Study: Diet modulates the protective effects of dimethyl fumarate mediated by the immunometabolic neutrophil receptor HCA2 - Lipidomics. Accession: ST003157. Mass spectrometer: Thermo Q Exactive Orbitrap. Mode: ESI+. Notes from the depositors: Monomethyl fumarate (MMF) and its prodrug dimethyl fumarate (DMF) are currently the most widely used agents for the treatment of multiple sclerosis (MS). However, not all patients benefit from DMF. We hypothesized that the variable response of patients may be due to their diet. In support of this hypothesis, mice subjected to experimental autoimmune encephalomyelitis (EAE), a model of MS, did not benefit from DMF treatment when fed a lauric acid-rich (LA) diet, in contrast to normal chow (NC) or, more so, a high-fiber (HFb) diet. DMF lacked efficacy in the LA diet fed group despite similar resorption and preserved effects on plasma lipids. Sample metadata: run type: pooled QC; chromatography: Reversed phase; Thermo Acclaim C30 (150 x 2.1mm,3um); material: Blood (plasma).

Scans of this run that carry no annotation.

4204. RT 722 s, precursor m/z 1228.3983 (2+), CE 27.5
-----
mz[193.603]=18
mz[423.951]=20
mz[651.536]=100
mz[652.541]=74
mz[749.506]=32
mz[750.526]=27
mz[775.529]=49
mz[808.582]=39
mz[834.598]=63
mz[835.611]=51
mz[981.148]=26
mz[1461.544]=30
mz[1503.203]=25
mz[1934.251]=28
-----

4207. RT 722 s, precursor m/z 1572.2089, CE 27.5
-----
mz[128.226]=6
mz[128.567]=6
mz[153.668]=6
mz[184.074]=100
mz[417.075]=10
mz[651.539]=15
mz[1095.291]=13
mz[1337.927]=14
-----

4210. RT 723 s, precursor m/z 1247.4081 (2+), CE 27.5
-----
mz[176.530]=16
mz[182.157]=16
mz[201.127]=17
mz[237.501]=23
mz[240.809]=25
mz[651.533]=100
mz[652.532]=49
mz[663.536]=44
mz[775.531]=54
mz[834.602]=60
mz[1215.157]=35
-----

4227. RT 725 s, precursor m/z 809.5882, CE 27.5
-----
mz[86.097]=36
mz[87.100]=5
mz[146.982]=100
mz[147.985]=5
mz[184.074]=62
mz[185.078]=5
mz[604.540]=19
mz[625.512]=7
mz[626.522]=49
mz[750.513]=10
-----

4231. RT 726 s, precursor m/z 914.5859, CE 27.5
-----
mz[86.097]=26
mz[91.950]=13
mz[146.982]=52
mz[184.074]=11
mz[283.020]=7
mz[355.321]=9
mz[641.552]=9
mz[663.534]=100
mz[753.519]=4
mz[787.524]=33
mz[846.602]=20
-----

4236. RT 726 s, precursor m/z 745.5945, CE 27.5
-----
mz[91.948]=5
mz[91.954]=5
mz[184.074]=100
mz[185.078]=11
-----

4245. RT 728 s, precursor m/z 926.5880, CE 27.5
-----
mz[86.097]=28
mz[91.952]=37
mz[135.914]=9
mz[146.982]=49
mz[153.984]=8
mz[155.888]=9
mz[207.958]=8
mz[218.039]=9
mz[675.534]=100
mz[774.003]=10
mz[799.523]=42
mz[858.598]=16
mz[891.252]=10
mz[895.530]=10
-----

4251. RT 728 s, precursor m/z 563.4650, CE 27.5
-----
mz[57.070]=5
mz[75.944]=4
mz[85.102]=4
mz[91.949]=13
mz[91.955]=6
mz[152.871]=4
mz[154.915]=4
mz[534.431]=4
mz[563.466]=100
-----

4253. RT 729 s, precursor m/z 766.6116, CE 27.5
-----
mz[86.097]=7
mz[91.950]=9
mz[146.983]=4
mz[184.074]=100
-----

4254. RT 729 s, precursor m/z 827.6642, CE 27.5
-----
mz[86.097]=4
mz[184.074]=100
mz[185.077]=17
mz[186.078]=11
-----

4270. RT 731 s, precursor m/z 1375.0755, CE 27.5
-----
mz[146.982]=100
mz[344.011]=24
mz[456.979]=28
mz[524.455]=25
mz[582.791]=27
mz[603.530]=27
mz[625.516]=37
mz[651.531]=51
mz[754.742]=32
mz[977.415]=27
mz[1067.662]=32
mz[1145.468]=29
-----

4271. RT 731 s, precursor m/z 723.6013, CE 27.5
-----
mz[67.044]=9
mz[91.948]=26
mz[91.954]=46
mz[120.992]=11
mz[184.074]=100
mz[185.077]=46
mz[186.079]=35
mz[495.267]=18
mz[551.329]=13
-----

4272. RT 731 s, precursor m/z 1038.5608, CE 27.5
-----
mz[86.097]=38
mz[89.998]=36
mz[91.952]=85
mz[114.005]=31
mz[146.982]=81
mz[222.143]=41
mz[330.877]=32
mz[467.781]=33
mz[651.533]=100
mz[775.516]=90
mz[834.596]=65
-----

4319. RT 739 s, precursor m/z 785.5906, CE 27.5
-----
mz[86.097]=6
mz[91.948]=5
mz[91.954]=8
mz[146.982]=8
mz[184.074]=100
mz[185.078]=11
-----

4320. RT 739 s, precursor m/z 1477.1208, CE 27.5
-----
mz[146.982]=55
mz[148.194]=10
mz[155.964]=9
mz[174.841]=11
mz[184.074]=9
mz[417.034]=10
mz[436.962]=10
mz[571.893]=10
mz[651.537]=100
mz[775.516]=31
mz[834.594]=29
mz[866.517]=12
mz[947.585]=11
mz[1386.813]=11
-----

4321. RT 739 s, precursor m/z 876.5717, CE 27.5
-----
mz[86.097]=58
mz[91.949]=19
mz[91.954]=17
mz[146.982]=100
mz[162.055]=13
mz[162.956]=32
mz[184.075]=39
mz[220.785]=13
mz[463.148]=14
mz[603.536]=24
mz[609.213]=11
mz[625.514]=74
mz[749.508]=25
mz[808.577]=16
-----

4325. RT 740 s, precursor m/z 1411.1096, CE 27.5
-----
mz[117.023]=25
mz[146.982]=55
mz[156.990]=31
mz[199.049]=27
mz[549.054]=28
mz[709.513]=100
mz[759.525]=87
mz[768.577]=38
mz[775.857]=30
mz[951.489]=29
-----

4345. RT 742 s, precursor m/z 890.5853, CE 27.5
-----
mz[86.097]=39
mz[91.951]=24
mz[146.982]=100
mz[184.074]=91
mz[193.993]=6
mz[252.726]=7
mz[617.548]=27
mz[632.373]=6
mz[639.534]=90
mz[763.526]=50
mz[822.597]=29
-----

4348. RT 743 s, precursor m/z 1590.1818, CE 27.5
-----
mz[125.000]=5
mz[184.074]=100
mz[1197.799]=7
mz[1198.792]=5
-----

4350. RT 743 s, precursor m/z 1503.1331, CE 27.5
-----
mz[126.055]=22
mz[138.055]=17
mz[144.066]=18
mz[146.982]=9
mz[168.066]=8
mz[186.077]=43
mz[187.080]=8
mz[204.087]=100
mz[205.090]=30
mz[206.092]=15
mz[264.269]=41
mz[265.272]=31
mz[290.087]=12
mz[677.547]=21
-----

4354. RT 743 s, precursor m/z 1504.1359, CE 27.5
-----
mz[126.055]=16
mz[138.055]=20
mz[144.066]=13
mz[146.982]=27
mz[186.077]=27
mz[204.087]=62
mz[205.090]=22
mz[264.269]=35
mz[265.272]=33
mz[651.529]=14
mz[677.548]=16
mz[678.553]=15
mz[994.707]=16
mz[1197.801]=100
-----

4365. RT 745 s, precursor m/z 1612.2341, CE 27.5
-----
mz[184.074]=100
mz[185.077]=4
-----

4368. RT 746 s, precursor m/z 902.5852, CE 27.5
-----
mz[86.097]=25
mz[91.951]=12
mz[146.982]=47
mz[341.305]=8
mz[629.548]=10
mz[651.534]=100
mz[775.527]=38
mz[834.602]=20
-----

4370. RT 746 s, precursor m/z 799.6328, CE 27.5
-----
mz[86.097]=5
mz[184.074]=100
mz[185.078]=19
mz[186.079]=10
-----

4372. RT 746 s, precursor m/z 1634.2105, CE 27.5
-----
mz[146.982]=61
mz[184.074]=100
mz[639.534]=42
mz[640.540]=25
mz[651.534]=73
mz[652.540]=60
mz[763.530]=27
mz[764.534]=19
mz[775.526]=25
mz[776.534]=38
mz[822.609]=14
mz[823.607]=16
mz[834.609]=24
mz[835.608]=20
-----

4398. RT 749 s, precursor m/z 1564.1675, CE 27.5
-----
mz[184.074]=100
mz[1197.803]=4
-----

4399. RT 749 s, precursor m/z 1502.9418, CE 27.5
-----
mz[126.056]=30
mz[138.055]=19
mz[144.066]=17
mz[168.066]=10
mz[186.076]=62
mz[187.080]=13
mz[204.087]=100
mz[205.091]=28
mz[264.269]=53
mz[265.272]=30
mz[290.089]=13
mz[585.947]=9
mz[631.623]=10
mz[651.535]=13
-----

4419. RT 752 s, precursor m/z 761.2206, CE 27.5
-----
mz[73.047]=13
mz[91.058]=26
mz[167.056]=30
mz[184.074]=100
mz[225.043]=11
mz[239.096]=16
mz[299.063]=37
mz[300.063]=35
mz[301.060]=29
mz[302.061]=14
mz[359.029]=16
mz[360.030]=16
mz[361.027]=20
mz[362.026]=10
-----

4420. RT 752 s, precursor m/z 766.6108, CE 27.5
-----
mz[184.074]=100
-----

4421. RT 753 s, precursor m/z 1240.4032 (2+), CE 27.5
-----
mz[380.511]=4
mz[629.554]=10
mz[651.534]=100
mz[652.536]=31
mz[699.872]=6
mz[743.581]=5
mz[775.527]=46
mz[776.530]=20
mz[834.603]=61
mz[835.606]=17
mz[1417.872]=5
mz[2036.255]=5
-----
